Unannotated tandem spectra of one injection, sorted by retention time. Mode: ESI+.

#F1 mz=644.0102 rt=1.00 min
175.117 139
226.170 121
244.132 146
245.109 132
273.123 119
308.093 155
309.098 119
317.147 108
422.664 121
443.120 112
444.293 146
449.144 126
457.207 119
458.201 173
471.100 117
474.234 117
474.503 128
479.231 130
480.123 117
485.562 159
522.144 110
530.117 137
533.213 112
585.572 108
640.292 137
641.290 114
642.322 182
644.009 999

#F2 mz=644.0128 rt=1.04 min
86.060 149
143.120 143
155.079 182
185.163 139
247.116 214
272.125 201
279.135 178
283.139 188
286.085 133
293.159 133
295.113 133
326.116 133
338.105 169
355.197 136
378.675 159
396.255 302
411.223 143
420.063 133
482.133 214
486.190 152
497.216 143
523.280 133
545.261 198
549.151 165
613.627 162
627.327 178
641.308 217
644.010 999

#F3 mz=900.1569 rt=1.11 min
116.070 312
121.066 24
136.076 212
137.079 33
262.106 38
263.110 35
279.134 999
280.137 185

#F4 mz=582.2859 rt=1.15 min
129.100 198
155.089 180
169.093 183
181.096 236
187.109 535
188.114 183
226.117 411
244.127 459
255.123 140
268.127 307
279.132 193
301.110 228
352.161 147
357.069 185
357.175 467
358.184 266
396.186 426
414.238 281
441.116 145
451.184 152
454.233 999
455.226 347
456.231 142
457.087 147
459.233 155
511.252 251
529.171 140
550.059 145

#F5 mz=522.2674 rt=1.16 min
113.105 175
123.030 140
127.085 147
130.050 203
143.079 142
148.060 168
168.102 203
185.167 145
194.115 290
197.125 208
198.112 188
207.121 226
213.124 180
215.140 391
216.124 356
230.140 999
263.176 679
291.167 178
293.181 153
303.192 142
311.202 534
321.178 163
332.119 155
396.039 163
401.227 140
404.458 142
438.223 369
469.233 216

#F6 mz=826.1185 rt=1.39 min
188.071 407
189.074 59
205.097 136
622.028 999
623.031 173

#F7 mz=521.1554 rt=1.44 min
102.057 285
110.071 108
128.122 72
130.047 184
146.027 999
148.060 106
164.107 144
179.119 78
188.069 200
199.074 95
201.083 82
205.095 141
215.137 114
217.063 358
218.067 138
219.073 133
230.139 200
241.079 134
245.062 350
257.168 73
259.093 373
261.055 108
263.181 141
277.099 71
277.192 76
296.038 73
307.202 112
339.214 67

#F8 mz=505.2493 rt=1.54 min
110.072 152
136.077 157
144.083 160
155.081 400
187.063 137
193.058 139
195.114 145
201.082 178
203.109 170
227.097 137
229.155 232
247.115 214
248.108 139
267.133 175
269.116 145
273.087 160
273.132 163
279.129 250
281.110 134
283.053 152
306.142 214
309.147 999
349.033 139
405.187 194
418.111 137
421.217 157
422.167 227
422.213 245

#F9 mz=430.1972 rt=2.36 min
84.043 49
86.097 53
102.057 96
229.154 48
235.104 48
241.079 44
270.132 68
287.157 84
302.142 44
310.161 168
310.665 114
316.144 77
323.130 51
330.135 65
343.168 51
365.663 49
371.654 69
379.201 70
380.172 49
380.665 999
381.169 421
381.666 187
382.653 49
384.203 55
398.686 49
407.203 82
416.207 60
430.197 403

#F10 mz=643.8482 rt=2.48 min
86.096 563
101.069 515
102.052 324
120.079 558
129.108 340
183.149 313
198.107 335
201.123 319
213.123 308
245.112 818
278.101 303
279.173 361
319.212 324
342.186 568
344.179 999
345.183 542
416.237 303
423.665 366
424.953 329
455.268 946
472.291 361
473.294 308
525.346 340
573.284 414
578.977 489
583.337 595
584.328 712
594.318 345

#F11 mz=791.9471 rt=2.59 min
86.096 102
120.084 83
129.103 53
132.082 46
158.966 46
186.099 46
203.948 50
213.124 999
214.127 166
231.115 42
232.119 53
280.201 59
383.246 46
391.194 49
436.180 48
453.279 50
468.314 53
558.002 44
601.204 43
638.361 76
639.233 41
639.363 57
655.280 42
669.870 42
694.389 54
705.276 42
727.398 42
762.856 44

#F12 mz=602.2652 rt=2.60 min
116.068 205
156.028 140
167.116 142
187.092 148
215.090 175
217.134 999
218.138 331
229.161 192
230.130 145
243.084 167
243.140 203
245.121 208
293.087 140
340.139 175
362.204 222
372.214 153
397.916 161
398.128 129
405.903 137
409.172 140
462.191 129
476.011 142
510.194 131
519.850 142
521.283 148
523.243 142
523.751 137
565.227 126

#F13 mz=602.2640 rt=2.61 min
86.095 53
114.056 42
116.072 103
129.106 71
153.101 47
155.078 99
155.118 42
167.080 206
169.135 45
197.054 43
217.134 999
218.137 69
242.086 40
243.080 70
245.129 248
263.149 115
277.163 39
311.970 47
318.197 43
326.092 64
326.159 43
340.130 237
360.195 51
360.964 40
382.818 50
401.176 43
458.108 52
528.292 49

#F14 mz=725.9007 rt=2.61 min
86.096 110
116.070 106
166.094 165
186.111 108
197.127 106
245.114 999
254.112 108
296.200 122
297.198 146
339.154 112
342.174 163
386.099 106
427.272 114
455.266 114
501.261 102
525.312 165
545.187 134
583.327 185
584.334 240
599.176 116
606.363 130
609.360 102
611.282 130
624.373 321
633.348 120
645.826 116
722.446 106
724.396 157

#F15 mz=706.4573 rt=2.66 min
84.961 144
120.080 405
129.099 209
136.072 199
143.081 122
156.071 122
182.040 119
183.077 142
210.127 122
212.106 134
230.111 142
243.124 122
288.211 119
320.125 119
353.205 142
428.213 157
447.065 142
493.228 137
556.222 144
574.132 142
601.337 186
644.016 320
646.127 201
646.282 137
650.306 134
658.241 139
703.362 348
706.448 999

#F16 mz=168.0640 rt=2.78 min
78.048 78
82.978 44
84.960 999
86.964 51
93.068 48
96.082 81
97.008 46
98.973 46
100.942 69
102.967 65
103.053 174
104.057 50
105.040 55
106.067 77
109.074 60
116.966 70
120.081 315
121.087 77
122.058 61
123.009 59
123.065 44
123.119 66
124.976 57
141.099 48
149.035 54
150.057 44
151.055 54
168.061 69

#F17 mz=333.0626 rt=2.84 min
84.956 63
107.026 61
130.065 885
131.001 75
131.070 103
133.033 58
140.026 94
155.081 77
156.048 96
158.014 65
165.910 89
177.008 96
201.124 70
207.044 63
228.915 66
230.032 56
233.074 61
240.005 77
241.937 77
256.073 61
265.170 84
272.014 58
298.131 52
300.080 86
305.005 87
305.036 89
317.129 68
333.064 999

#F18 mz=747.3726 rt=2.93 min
86.094 136
129.100 93
140.070 87
146.062 108
155.119 108
172.109 132
183.089 112
198.129 91
209.089 114
233.131 999
261.137 195
270.107 116
284.902 100
297.190 99
334.236 87
340.159 118
346.219 100
376.182 158
469.242 162
473.412 91
501.874 95
516.715 108
538.818 95
593.082 87
671.809 93
686.302 97
707.387 104
742.946 106

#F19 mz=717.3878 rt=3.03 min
86.095 177
120.084 81
148.061 76
169.133 214
217.131 76
245.114 999
266.120 75
268.217 62
292.133 155
310.136 246
364.938 67
409.206 394
410.217 89
426.219 82
427.274 89
455.266 137
456.262 62
472.305 87
480.289 247
486.274 91
508.281 290
509.277 160
510.025 62
583.328 602
584.321 159
607.346 109
617.244 68
682.389 65

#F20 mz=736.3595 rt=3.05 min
86.096 180
136.078 124
156.101 100
230.117 165
268.212 129
355.266 111
365.163 162
498.167 131
503.774 111
508.728 198
522.817 155
523.732 103
578.237 121
600.295 113
600.796 108
601.999 116
619.309 136
624.273 106
630.322 268
644.017 260
660.618 126
671.862 131
695.965 162
699.292 103
714.344 175
728.351 203
729.906 116
736.362 999

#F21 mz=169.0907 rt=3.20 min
84.959 999
94.032 192
96.003 89
96.044 78
97.991 70
112.999 133
115.966 68
117.000 61
125.027 78
139.123 140
153.012 61

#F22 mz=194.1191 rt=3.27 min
84.960 64
98.057 70
107.049 680
108.051 66
115.008 60
120.079 66
135.045 999
136.048 70
146.818 40
180.114 46

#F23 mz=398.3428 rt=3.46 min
80.946 103
91.053 79
115.960 220
117.921 59
118.994 73
131.947 77
133.971 69
194.057 71
214.875 89
214.910 59
224.939 59
247.898 77
269.938 105
280.059 101
282.890 71
289.948 65
297.004 69
306.035 63
310.950 75
311.079 77
327.080 69
328.946 73
332.125 75
344.907 95
350.048 99
372.363 87
375.954 71
398.342 999

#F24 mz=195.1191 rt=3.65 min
107.049 302
108.053 70
112.962 59
116.003 70
116.974 77
119.999 64
130.964 80
135.044 999
136.048 145
143.002 75
153.117 91
154.076 177
169.132 91
172.940 51

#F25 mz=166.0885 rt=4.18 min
84.961 999
96.024 120
102.969 98
103.057 179
105.957 76
120.079 489
121.085 72
123.065 70
124.088 94
130.999 68
137.069 55
138.968 63
139.011 52
139.131 74
148.089 87
162.975 118
164.109 68

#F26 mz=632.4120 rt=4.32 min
245.152 35
247.169 27
337.255 46
355.263 999
356.267 261
357.269 38
373.273 213
374.275 36
419.260 21
428.270 22
429.233 22
431.275 113
432.282 36
447.241 197
448.244 46
465.253 305
466.255 77
483.262 84

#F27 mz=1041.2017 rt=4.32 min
355.262 252
356.268 85
373.273 586
374.276 179
614.402 57
614.907 39
623.410 121
623.907 129
624.409 59
632.412 999
632.912 708
633.415 340
633.917 115
634.415 50
799.575 60
800.572 39
817.585 293
818.581 124
819.593 37
836.555 95
837.062 60
837.563 40
838.571 29
855.529 657
856.535 313
857.541 85
858.547 36
859.525 36

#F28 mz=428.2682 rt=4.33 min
145.100 28
147.117 35
159.117 25
161.130 23
199.148 26
209.135 23
213.166 43
227.181 31
245.156 44
273.186 20
319.244 22
337.256 28
355.263 999
356.266 245
357.270 57
373.274 68
374.275 21
411.221 41

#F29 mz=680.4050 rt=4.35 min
231.136 41
355.204 33
355.263 999
356.269 131
357.261 37
373.275 339
374.277 84
375.291 33
410.253 40
419.267 64
431.266 36
437.273 86
437.774 48
447.247 122
449.293 34
465.252 160
466.254 65
483.274 36
511.209 29
596.396 52
614.906 34
632.406 94
632.915 63
633.877 37
642.386 29
643.381 41
651.374 46
651.890 38

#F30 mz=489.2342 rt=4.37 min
80.949 205
137.092 90
173.141 117
196.899 110
199.146 86
209.131 174
213.166 260
221.155 101
339.156 90
340.246 130
355.268 315
420.222 132
429.232 352
430.252 101
430.920 110
431.277 814
432.280 222
433.242 345
434.251 147
447.237 491
448.253 110
449.290 216
453.258 405
456.750 88
457.265 132
465.251 999
466.261 209
474.211 103

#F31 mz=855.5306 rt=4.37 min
274.108 41
431.243 41
431.279 134
435.246 58
445.109 49
447.243 255
448.249 79
453.262 193
454.661 41
465.254 512
466.248 228
467.264 39
483.264 62
484.252 65
546.285 40
608.219 51
651.381 44
652.404 46
663.182 39
688.853 40
733.236 44
741.097 39
742.203 43
770.108 45
773.111 46
839.458 41
841.556 46
855.530 999

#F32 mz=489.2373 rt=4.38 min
80.948 383
82.943 70
99.080 70
119.087 121
149.131 91
161.131 71
174.912 76
209.134 70
330.086 73
337.256 83
355.264 187
411.227 81
412.223 67
418.466 84
431.281 224
432.276 175
447.242 999
447.730 78
448.255 206
453.255 383
454.264 138
456.253 135
465.255 799
466.261 97
471.273 78
474.737 86
483.261 403
489.232 95

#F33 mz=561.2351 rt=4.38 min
136.083 112
271.116 98
325.055 125
355.260 455
376.151 193
411.221 147
411.727 136
428.202 90
429.233 112
431.266 152
433.203 112
438.246 90
447.237 131
450.282 95
465.257 297
466.232 180
466.277 169
469.226 199
483.235 103
487.219 95
488.246 234
489.226 93
502.213 131
515.230 999
516.221 256
519.502 117
523.198 133
542.735 101

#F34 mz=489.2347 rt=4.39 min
80.946 83
82.947 89
90.978 78
95.083 70
110.106 78
123.074 69
187.156 75
224.125 69
226.115 91
227.141 136
273.082 75
312.120 77
319.246 103
343.175 74
355.245 77
374.280 75
376.083 105
415.221 106
429.221 95
431.277 333
432.276 75
433.244 282
435.241 81
447.245 260
453.255 285
454.245 186
465.249 999
466.257 155

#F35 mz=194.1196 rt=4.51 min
98.985 50
99.088 69
102.971 58
107.048 255
108.052 60
120.080 44
121.060 57
135.045 999
135.077 79
135.940 41
136.047 152
136.924 47
149.085 65
149.961 38
167.058 41
181.932 57
194.116 106

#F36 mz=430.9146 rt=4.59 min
90.974 580
158.929 526
162.921 999
174.151 344
182.032 419
186.994 226
190.907 451
212.953 419
221.196 279
234.994 419
254.979 559
256.917 387
278.911 247
279.008 483
292.884 301
295.857 580
310.906 301
339.137 322
349.015 354
353.988 333
357.127 215
365.848 451
368.112 279
369.099 591
386.193 559
396.012 580
411.246 365
414.935 698

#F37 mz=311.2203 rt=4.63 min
84.962 157
131.087 92
160.014 86
162.916 92
186.926 273
198.086 155
200.861 97
204.932 92
209.031 69
222.950 118
230.856 92
232.889 95
234.095 102
237.969 81
238.915 58
245.055 97
261.015 90
286.027 51
302.164 118
303.075 74
306.864 116
311.219 999

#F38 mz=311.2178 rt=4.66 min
101.951 64
112.992 97
118.929 70
134.012 59
161.115 68
178.891 74
193.125 48
193.162 72
201.056 105
229.042 37
232.872 70
236.977 70
250.123 81
251.116 44
280.980 92
311.219 999

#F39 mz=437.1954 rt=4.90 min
131.002 73
141.966 68
142.938 60
170.959 48
191.945 46
197.034 63
209.005 60
232.833 65
232.905 56
239.893 46
269.995 56
275.991 75
294.961 60
303.128 121
306.888 68
310.970 43
314.876 61
326.998 48
331.693 87
338.982 65
342.881 65
374.833 53
383.025 61
415.243 55
437.193 999

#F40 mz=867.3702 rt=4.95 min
132.105 22
158.963 22
226.954 21
302.892 22
337.239 26
437.199 44
453.167 999
454.171 185
455.167 136
456.187 26
456.981 20
472.848 25
527.785 20
667.929 22
822.671 20
842.463 24

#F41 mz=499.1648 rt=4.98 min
83.061 999
90.976 144
100.948 105
100.990 132
121.015 141
124.989 179
159.120 168
161.015 204
168.935 132
170.993 190
226.943 113
247.066 110
262.888 146
266.925 102
277.081 97
280.897 108
286.823 102
296.095 105
306.942 155
307.109 108
318.877 127
332.875 132
336.894 127
361.048 102
376.812 127
437.191 825
453.142 108
471.164 246

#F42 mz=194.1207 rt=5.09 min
81.960 34
98.059 41
105.072 71
107.049 309
108.050 81
134.947 55
135.045 999
135.121 27
136.048 112
136.979 26

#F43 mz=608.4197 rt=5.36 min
149.134 37
175.149 22
195.136 30
201.163 23
221.153 35
243.211 30
275.199 28
321.259 24
339.269 32
357.278 999
358.283 307
359.287 40
394.258 23
394.763 27
403.272 39
412.273 56
412.777 45
421.281 37
431.247 141
432.254 48
449.258 172
450.262 75
451.263 29
467.266 111
599.413 41
599.919 21
608.417 33

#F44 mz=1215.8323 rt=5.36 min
431.258 56
437.265 64
823.539 999
824.542 522
825.546 161
826.548 37
827.538 22
829.555 129
830.560 23

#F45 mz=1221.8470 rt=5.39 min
437.264 697
438.267 214
455.273 29
823.542 55
824.541 178
825.547 270
826.551 72
827.537 78
828.533 30
829.556 999
830.562 573
831.563 155
832.565 45

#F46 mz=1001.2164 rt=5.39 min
357.278 108
358.285 26
599.417 52
599.909 25
608.419 999
608.922 842
609.423 337
609.927 64
610.426 49
806.520 20
823.539 64
824.541 36

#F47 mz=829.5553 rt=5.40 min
415.281 178
416.283 42
437.194 260
437.264 999
438.193 103
438.268 245
439.274 43
455.275 37
456.292 27
601.371 20
627.393 39
635.877 22
637.379 28
757.502 30
757.529 25
758.516 31
775.527 23
825.561 54
827.537 33
829.560 191

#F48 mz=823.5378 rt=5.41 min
415.287 74
418.300 37
418.894 34
427.242 33
431.210 22
431.249 87
432.249 32
433.218 32
437.193 27
437.263 196
439.271 25
449.249 55
450.256 55
467.269 38
481.293 19
547.241 21
549.249 20
619.407 21
627.339 40
627.398 94
627.885 32
628.403 49
673.337 24
684.223 28
766.120 27
772.218 24
821.539 21
823.542 999

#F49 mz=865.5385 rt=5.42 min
80.947 50
191.029 37
200.949 41
205.057 50
216.105 59
349.747 51
406.828 38
437.259 258
452.218 60
471.232 60
473.238 999
474.237 288
475.234 262
476.234 64
563.200 41
600.383 46
602.167 50
607.237 64
609.895 43
625.027 42
673.183 41
741.471 39
766.309 38
801.164 38
828.447 43
842.573 59
842.997 44
862.487 38

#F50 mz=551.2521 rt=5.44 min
139.072 90
140.067 88
158.960 207
162.906 185
163.908 90
263.117 110
288.049 110
342.908 90
357.270 82
357.316 99
358.284 149
415.279 84
431.244 146
433.318 77
436.818 73
437.264 999
438.274 353
439.261 136
440.267 84
449.243 80
450.278 118
485.187 75
489.198 82
491.707 84
505.176 101
505.237 90
506.256 82
535.241 82

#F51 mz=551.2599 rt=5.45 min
97.069 77
107.966 48
158.086 68
175.149 65
185.135 92
216.941 46
226.958 54
266.908 62
300.889 51
305.096 49
354.926 54
373.165 82
378.064 83
389.233 48
415.277 89
433.293 49
437.265 999
438.267 121
439.805 58
450.271 76
472.191 46
478.239 48
478.290 52
495.222 52
505.252 132
506.265 73
516.240 66
519.207 54

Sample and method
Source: Prevotella bivia
Instrument: maXis
Study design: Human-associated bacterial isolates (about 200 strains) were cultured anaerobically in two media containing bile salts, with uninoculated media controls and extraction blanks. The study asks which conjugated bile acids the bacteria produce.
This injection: material: bacterial culture; medium: reinforced clostridial medium with bile salts; extract: methanol; strain: Prevotella bivia DNF00650; method: polar C18 reverse phase, positive ESI, maXis Q-ToF; time: 72 h anaerobic incubation
Study: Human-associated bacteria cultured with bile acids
